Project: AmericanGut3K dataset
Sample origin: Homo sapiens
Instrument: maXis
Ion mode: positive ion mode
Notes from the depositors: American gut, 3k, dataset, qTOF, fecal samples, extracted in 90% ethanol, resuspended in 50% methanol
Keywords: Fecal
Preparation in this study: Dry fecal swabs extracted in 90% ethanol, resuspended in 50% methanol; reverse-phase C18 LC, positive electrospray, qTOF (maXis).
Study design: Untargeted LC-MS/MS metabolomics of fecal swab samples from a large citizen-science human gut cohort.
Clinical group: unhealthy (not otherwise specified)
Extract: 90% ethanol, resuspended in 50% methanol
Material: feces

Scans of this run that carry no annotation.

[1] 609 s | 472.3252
117.962 24
163.075 15
167.088 14
209.898 21
267.172 31
365.236 12
430.186 23
455.432 15
466.500 15
472.324 100

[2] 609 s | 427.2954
135.080 67
158.111 67
163.111 100
165.085 97
195.122 67
287.178 61
338.310 64
339.330 67
388.007 97
391.279 64
424.459 44
425.342 94
425.375 69

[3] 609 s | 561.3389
138.140 3
185.106 4
282.282 4
284.034 3
286.997 3
330.842 3
357.182 3
385.185 3
424.904 7
457.267 4
457.331 4
461.267 4
469.315 8
516.335 5
525.972 3
545.201 3
547.341 6
558.367 3
558.852 4
559.231 3
559.379 100
559.523 20

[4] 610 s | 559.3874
87.045 10
124.085 10
145.085 12
203.135 17
204.122 6
276.152 7
338.225 8
361.161 12
372.846 6
391.965 8
427.265 6
434.459 6
457.267 9
469.082 10
469.306 8
474.270 6
479.340 8
480.537 10
509.358 15
515.329 16
519.278 5
530.868 7
539.342 10
548.436 8
556.404 6
556.531 9
557.369 14
557.448 14
557.542 13
559.384 100

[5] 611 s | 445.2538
125.098 29
177.091 19
187.155 18
231.120 18
341.204 39
342.194 14
354.237 26
380.997 25
399.237 34
400.229 21
442.317 17
443.157 18
443.313 100

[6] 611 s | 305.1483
80.053 98
113.060 51
257.133 35
302.301 39
303.146 100
303.188 32
303.310 28

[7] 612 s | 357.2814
93.071 7
119.083 6
147.115 5
161.132 6
163.148 7
164.155 7
167.085 6
175.143 7
193.120 5
195.135 7
196.145 7
202.167 7
215.179 9
244.213 5
247.169 6
253.196 6
257.239 5
263.125 14
275.211 10
283.178 8
287.168 8
339.262 7
355.186 6
355.246 12
355.278 11
357.279 100

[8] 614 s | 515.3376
125.108 52
145.060 74
183.101 100
256.262 52
283.263 67
284.271 54
318.782 46
327.141 44
337.804 61
469.307 63
497.231 87
511.909 39
512.460 54
512.507 57
513.332 70

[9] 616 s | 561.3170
140.045 8
143.106 8
151.146 7
163.154 9
245.237 5
263.234 7
281.250 17
282.278 6
283.270 5
285.016 4
285.128 6
311.278 5
457.287 9
480.993 9
515.317 27
541.029 6
541.376 6
558.363 4
558.526 7
559.116 5
559.382 100
559.471 18
559.520 21

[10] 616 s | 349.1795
280.102 87
330.319 53
347.124 50
347.176 100

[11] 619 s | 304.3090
113.060 66
159.049 61
167.033 36
197.804 39
219.132 46
300.875 46
301.124 36
302.303 100

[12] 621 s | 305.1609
133.977 8
155.064 6
227.132 6
303.137 5
303.307 6
305.158 100

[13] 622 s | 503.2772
83.088 6
176.071 5
213.126 6
215.182 5
228.212 6
241.117 4
245.075 4
341.963 11
399.231 10
401.237 7
446.994 5
457.289 13
458.290 4
500.487 4
501.283 5
501.382 13
503.284 100

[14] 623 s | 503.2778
339.103 4
348.266 5
437.192 3
437.222 3
439.062 4
445.319 3
457.273 15
458.268 5
483.285 2
500.293 2
500.448 3
500.498 3
501.349 3
501.386 4
503.283 100

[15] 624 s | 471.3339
230.989 5
261.081 8
286.985 6
340.157 6
347.025 6
353.158 5
387.990 5
436.279 14
468.170 4
469.316 6
469.556 6
471.331 100

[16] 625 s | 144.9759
116.974 1
121.967 100
123.965 2
131.962 34
132.965 2
134.978 1

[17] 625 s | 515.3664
85.101 57
114.138 63
124.940 60
216.926 83
274.799 66
283.268 80
300.294 77
361.215 80
396.386 74
429.197 60
431.204 89
472.978 74
512.509 66
513.376 66
513.497 100

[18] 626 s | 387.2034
187.110 20
283.161 36
299.070 27
341.190 50
385.263 100

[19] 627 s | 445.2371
95.088 6
165.090 7
176.068 4
192.150 5
299.123 5
299.151 4
353.233 6
399.226 9
400.233 5
405.137 5
437.957 5
443.299 22
445.242 100

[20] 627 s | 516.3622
146.106 44
175.046 46
183.103 21
284.275 26
415.255 40
457.344 27
469.314 30
470.298 41
513.348 37
513.500 25
516.356 100

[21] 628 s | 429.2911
165.095 18
165.164 6
174.065 9
401.347 5
427.242 18
427.301 100
429.286 45

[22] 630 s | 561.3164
97.101 1
196.054 1
199.203 1
221.134 1
245.200 1
263.228 2
281.255 1
282.277 1
515.329 5
558.112 1
558.383 1
559.263 1
559.384 25
559.452 5
559.517 100
561.323 27

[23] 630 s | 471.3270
149.100 9
390.962 6
412.096 6
423.374 13
428.121 7
467.658 5
468.174 6
468.535 6
468.941 6
469.307 6
469.439 7
471.322 100

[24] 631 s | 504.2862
109.068 46
171.059 35
211.094 39
400.201 40
437.195 39
457.249 51
457.287 100
458.284 51
485.251 65
489.295 44
501.379 39
502.332 68
